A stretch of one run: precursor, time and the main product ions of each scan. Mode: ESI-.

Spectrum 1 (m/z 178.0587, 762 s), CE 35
(78.9576 64)|(87.0074 100)|(90.9223 87)|(94.9917 52)|(108.9329 80)|(161.0441 79)

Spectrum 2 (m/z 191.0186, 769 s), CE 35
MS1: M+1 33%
(57.0330 5)|(71.0123 4)|(85.0281 31)|(87.0073 87)|(88.0106 7)|(111.0073 100)|(112.0108 18)|(129.0178 7)|(164.9378 7)|(191.0185 8)

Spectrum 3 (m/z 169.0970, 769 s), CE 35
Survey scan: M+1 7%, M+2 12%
(71.0124 8)|(125.0954 11)|(136.8817 6)|(142.1217 7)|(169.0969 100)

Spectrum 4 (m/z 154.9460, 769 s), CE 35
(52.9212 3)|(93.0442 3)|(154.9462 100)

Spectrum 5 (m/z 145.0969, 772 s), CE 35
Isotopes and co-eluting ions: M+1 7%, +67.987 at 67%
(56.9944 53)|(60.9918 9)|(78.9579 5)|(83.0489 9)|(99.0803 5)|(100.9845 11)|(101.0596 12)|(102.0549 10)|(128.0347 6)|(145.0968 100)

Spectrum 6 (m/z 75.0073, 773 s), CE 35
(50.0401 2)|(56.0365 2)|(68.5742 3)|(71.0493 2)|(73.0282 4)|(75.0073 100)

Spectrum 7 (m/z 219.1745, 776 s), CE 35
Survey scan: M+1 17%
(219.0896 1)|(219.1290 1)|(219.1746 100)|(219.2466 1)|(219.2702 1)

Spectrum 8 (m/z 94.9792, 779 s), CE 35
(76.9685 100)|(94.9791 66)

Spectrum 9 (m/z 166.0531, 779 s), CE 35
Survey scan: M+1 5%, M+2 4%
(60.9917 1)|(68.9943 15)|(79.9559 34)|(80.9637 2)|(122.9661 5)|(140.9767 2)|(166.0530 100)

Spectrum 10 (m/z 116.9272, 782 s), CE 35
(60.9917 6)|(72.9683 2)|(73.0280 4)|(74.9923 2)|(90.9699 1)|(99.9243 17)|(100.9244 1)|(116.9271 100)

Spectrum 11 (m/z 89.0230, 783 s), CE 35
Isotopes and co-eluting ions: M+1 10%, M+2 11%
(54.0404 2)|(59.0123 3)|(60.9915 3)|(73.0100 3)|(87.0076 2)|(89.0230 100)

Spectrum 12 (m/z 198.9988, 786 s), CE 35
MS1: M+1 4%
(58.9925 21)|(68.9943 26)|(128.9954 100)|(146.9863 14)|(154.9587 4)

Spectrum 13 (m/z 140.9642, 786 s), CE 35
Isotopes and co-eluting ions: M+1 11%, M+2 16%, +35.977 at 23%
(74.9923 100)|(75.9931 7)|(140.9642 4)

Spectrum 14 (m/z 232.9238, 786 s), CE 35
(83.0487 4)|(210.9170 6)|(214.9132 100)|(232.9241 66)

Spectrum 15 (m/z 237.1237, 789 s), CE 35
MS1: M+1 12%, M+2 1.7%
(61.9869 3)|(78.9573 3)|(150.1267 2)|(152.0323 2)|(158.9233 2)|(165.0933 2)|(166.0533 20)|(193.1333 12)|(218.9106 4)|(237.1236 100)

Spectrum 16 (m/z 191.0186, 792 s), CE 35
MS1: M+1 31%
(71.0124 5)|(85.0280 35)|(87.0073 94)|(88.0108 7)|(90.9701 7)|(111.0074 100)|(112.0108 17)|(129.0181 8)|(164.9379 18)|(191.0188 7)

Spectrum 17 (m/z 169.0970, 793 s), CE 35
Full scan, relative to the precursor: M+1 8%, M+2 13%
(63.0651 6)|(71.0120 8)|(74.0962 5)|(78.9576 10)|(94.9918 6)|(118.8541 7)|(125.0957 15)|(150.9369 8)|(169.0970 100)

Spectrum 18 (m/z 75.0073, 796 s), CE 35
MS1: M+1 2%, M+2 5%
(51.1539 2)|(67.8698 2)|(70.1923 2)|(72.9917 10)|(73.0281 5)|(75.0073 100)

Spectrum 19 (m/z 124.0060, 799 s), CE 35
(79.9559 30)|(87.9240 22)|(124.0058 100)

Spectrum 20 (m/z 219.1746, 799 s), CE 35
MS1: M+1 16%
(219.0834 1)|(219.1308 1)|(219.1402 1)|(219.1746 100)|(219.2113 1)|(219.2166 1)|(219.2536 1)

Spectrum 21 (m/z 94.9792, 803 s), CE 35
(76.9686 100)|(94.9791 66)

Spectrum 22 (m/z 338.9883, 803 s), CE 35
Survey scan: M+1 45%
(75.1045 21)|(78.9578 95)|(84.0984 20)|(96.9685 100)|(102.0133 21)|(320.8860 38)|(335.1971 27)

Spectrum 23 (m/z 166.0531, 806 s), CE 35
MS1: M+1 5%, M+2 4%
(60.9917 2)|(68.9943 13)|(79.9559 34)|(80.9638 3)|(122.9661 5)|(140.9766 3)|(166.0530 100)

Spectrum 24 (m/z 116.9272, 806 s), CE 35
(60.9917 8)|(72.9682 4)|(73.0281 6)|(74.9923 2)|(99.9243 17)|(100.9247 1)|(116.9271 100)

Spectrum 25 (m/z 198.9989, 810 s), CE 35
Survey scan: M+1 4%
(58.9925 20)|(68.9943 30)|(128.9955 100)|(146.9860 15)|(154.9585 5)|(172.9756 3)|(176.9412 4)

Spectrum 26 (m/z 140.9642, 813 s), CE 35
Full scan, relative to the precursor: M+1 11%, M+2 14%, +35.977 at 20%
(74.9923 100)|(75.9931 9)

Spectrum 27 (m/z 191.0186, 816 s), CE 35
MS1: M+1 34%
(71.0125 7)|(85.0280 33)|(87.0074 96)|(88.0109 10)|(90.9699 7)|(111.0074 100)|(112.0112 18)|(129.0180 7)|(164.9380 23)|(191.0185 9)

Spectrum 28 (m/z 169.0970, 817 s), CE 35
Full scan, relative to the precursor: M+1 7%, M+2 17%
(78.9577 10)|(125.0959 9)|(126.0910 10)|(150.9369 14)|(169.0968 100)

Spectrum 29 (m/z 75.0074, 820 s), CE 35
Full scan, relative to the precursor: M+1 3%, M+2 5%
(61.6946 3)|(73.0278 6)|(75.0072 100)

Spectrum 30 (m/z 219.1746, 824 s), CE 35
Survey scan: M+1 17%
(219.0786 1)|(219.1008 1)|(219.1285 1)|(219.1401 1)|(219.1746 100)|(219.2118 1)|(219.2163 1)|(219.2592 1)

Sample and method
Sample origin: Mus musculus
Mass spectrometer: Thermo Q Exactive Orbitrap
Preparation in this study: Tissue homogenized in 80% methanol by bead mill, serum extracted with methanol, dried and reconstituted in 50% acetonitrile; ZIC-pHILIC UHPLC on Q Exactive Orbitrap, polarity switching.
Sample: genotype: wild type dam; treatment: 13C-glucose infusion of dam for 3 hours; material: fetal brain; health: normal pregnancy (euglycemic); time: embryonic day 15
Dataset: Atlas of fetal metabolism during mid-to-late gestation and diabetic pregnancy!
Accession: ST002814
